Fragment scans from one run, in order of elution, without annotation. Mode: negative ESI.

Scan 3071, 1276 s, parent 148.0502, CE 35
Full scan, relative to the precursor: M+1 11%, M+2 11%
121.028	100
115.963	54
71.934	54
66.945	51
58.052	44

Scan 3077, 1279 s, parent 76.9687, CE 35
76.969	100
58.971	2
59.966	1

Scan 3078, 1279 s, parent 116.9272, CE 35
116.927	100
99.924	20
73.028	9
60.992	2
64.084	1
71.049	1
110.853	1

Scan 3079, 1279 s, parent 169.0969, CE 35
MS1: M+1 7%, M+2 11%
169.097	100
125.096	9
71.012	6
121.870	2

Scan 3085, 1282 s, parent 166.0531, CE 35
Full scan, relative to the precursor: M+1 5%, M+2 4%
166.053	100
79.956	35
80.964	3

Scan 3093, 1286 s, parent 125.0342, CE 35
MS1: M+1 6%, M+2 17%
125.034	100
69.033	21
81.033	20
54.017	16

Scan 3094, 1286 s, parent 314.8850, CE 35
314.885	100
296.874	87
274.893	9
296.841	4
254.116	2
254.215	2

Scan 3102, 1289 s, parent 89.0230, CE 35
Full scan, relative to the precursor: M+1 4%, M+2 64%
89.023	100
84.910	4
51.753	4
54.406	4

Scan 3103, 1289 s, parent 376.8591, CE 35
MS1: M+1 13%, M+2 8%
376.859	100
336.867	29
166.053	24
237.080	11

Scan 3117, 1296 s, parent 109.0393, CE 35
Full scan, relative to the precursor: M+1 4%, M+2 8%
68.013	100
67.018	37
76.020	34
78.060	34
58.999	31

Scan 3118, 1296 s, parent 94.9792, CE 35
76.969	100
94.979	57

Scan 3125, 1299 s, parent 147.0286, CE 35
147.028	100
87.007	58
85.028	44
59.057	31

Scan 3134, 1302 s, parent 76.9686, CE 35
76.969	100
58.971	2
59.966	1

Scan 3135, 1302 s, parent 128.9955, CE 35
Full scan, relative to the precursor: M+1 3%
128.995	100
58.992	88
68.994	58
85.028	11

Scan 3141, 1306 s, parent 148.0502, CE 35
79.956	100
107.455	91
97.173	90
113.437	83
101.228	80
57.878	78

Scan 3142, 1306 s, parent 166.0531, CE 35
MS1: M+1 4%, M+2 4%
166.053	100
79.956	34
80.964	3

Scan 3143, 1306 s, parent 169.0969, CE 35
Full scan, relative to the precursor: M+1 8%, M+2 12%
169.097	100
125.096	9
71.012	7
104.947	3

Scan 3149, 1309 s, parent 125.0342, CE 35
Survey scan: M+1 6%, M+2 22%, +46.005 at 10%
125.034	100
67.029	20
118.911	17
107.048	17
109.950	14
76.010	13

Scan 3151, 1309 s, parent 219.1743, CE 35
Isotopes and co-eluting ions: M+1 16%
219.175	100
128.877	1

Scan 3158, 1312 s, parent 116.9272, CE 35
116.927	100
99.924	19
73.028	9
60.992	3
59.995	1

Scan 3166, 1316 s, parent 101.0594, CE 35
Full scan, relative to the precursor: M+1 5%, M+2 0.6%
101.059	100
56.994	6
60.992	2
72.700	1

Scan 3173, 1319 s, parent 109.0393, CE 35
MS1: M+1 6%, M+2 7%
68.013	100
91.184	45
67.017	38
65.108	33
71.393	33
59.796	32

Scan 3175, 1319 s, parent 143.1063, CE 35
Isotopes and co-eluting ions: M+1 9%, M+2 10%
143.106	100
99.044	9
125.060	4
78.999	4
86.931	4
85.040	3
52.970	3

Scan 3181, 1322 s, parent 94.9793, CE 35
76.969	100
94.979	63
58.970	2

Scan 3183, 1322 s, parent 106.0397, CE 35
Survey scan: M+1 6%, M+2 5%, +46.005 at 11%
106.040	100
65.013	18
64.018	6
59.022	4
56.942	3

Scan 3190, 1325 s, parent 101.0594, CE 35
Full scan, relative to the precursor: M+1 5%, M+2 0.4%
91.185	100
61.478	55
68.260	52
59.777	50
52.192	49

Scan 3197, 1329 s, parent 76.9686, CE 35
76.969	100
58.971	2
59.966	1

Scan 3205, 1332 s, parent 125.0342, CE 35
125.034	100
67.029	27

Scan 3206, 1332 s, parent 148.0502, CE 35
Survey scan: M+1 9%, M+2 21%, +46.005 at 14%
121.028	100
121.155	80
64.563	71
140.999	70
50.115	61
57.497	54
54.550	53

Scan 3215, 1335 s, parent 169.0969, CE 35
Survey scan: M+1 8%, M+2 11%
169.097	100
71.012	9
125.096	6
106.145	2
100.008	2

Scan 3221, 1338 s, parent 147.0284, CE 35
87.007	100
147.028	67
85.028	44

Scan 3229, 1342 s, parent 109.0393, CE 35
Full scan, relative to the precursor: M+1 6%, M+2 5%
68.013	100
67.018	70
58.921	52
76.911	50

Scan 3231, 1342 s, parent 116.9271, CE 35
116.927	100
99.924	19
73.028	11
60.992	3
99.007	2

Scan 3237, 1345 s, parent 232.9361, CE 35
214.927	100
194.951	3

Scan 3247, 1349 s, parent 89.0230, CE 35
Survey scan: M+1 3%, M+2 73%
89.023	100
69.193	4
85.655	4
57.882	4
70.949	4
68.522	4
53.578	4

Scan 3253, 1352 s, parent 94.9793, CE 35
76.969	100
94.979	61
58.971	2

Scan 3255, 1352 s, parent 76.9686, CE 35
76.969	100
58.971	2
59.966	1

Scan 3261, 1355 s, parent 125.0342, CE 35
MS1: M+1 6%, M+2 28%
125.034	100
67.029	45
84.008	16
60.042	15

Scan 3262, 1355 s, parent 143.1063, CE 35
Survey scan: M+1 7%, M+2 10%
143.106	100
99.044	5
133.890	3
77.901	3
61.022	3

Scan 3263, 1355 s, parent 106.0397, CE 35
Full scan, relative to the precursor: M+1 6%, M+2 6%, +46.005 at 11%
106.040	100
65.013	17
64.018	6

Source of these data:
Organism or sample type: Mus musculus
Mass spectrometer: Thermo Q Exactive Orbitrap
Preparation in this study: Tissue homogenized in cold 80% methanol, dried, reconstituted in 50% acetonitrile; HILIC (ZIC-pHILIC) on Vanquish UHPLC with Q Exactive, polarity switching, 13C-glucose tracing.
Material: placenta
Method: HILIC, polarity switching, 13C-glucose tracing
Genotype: wild type
Run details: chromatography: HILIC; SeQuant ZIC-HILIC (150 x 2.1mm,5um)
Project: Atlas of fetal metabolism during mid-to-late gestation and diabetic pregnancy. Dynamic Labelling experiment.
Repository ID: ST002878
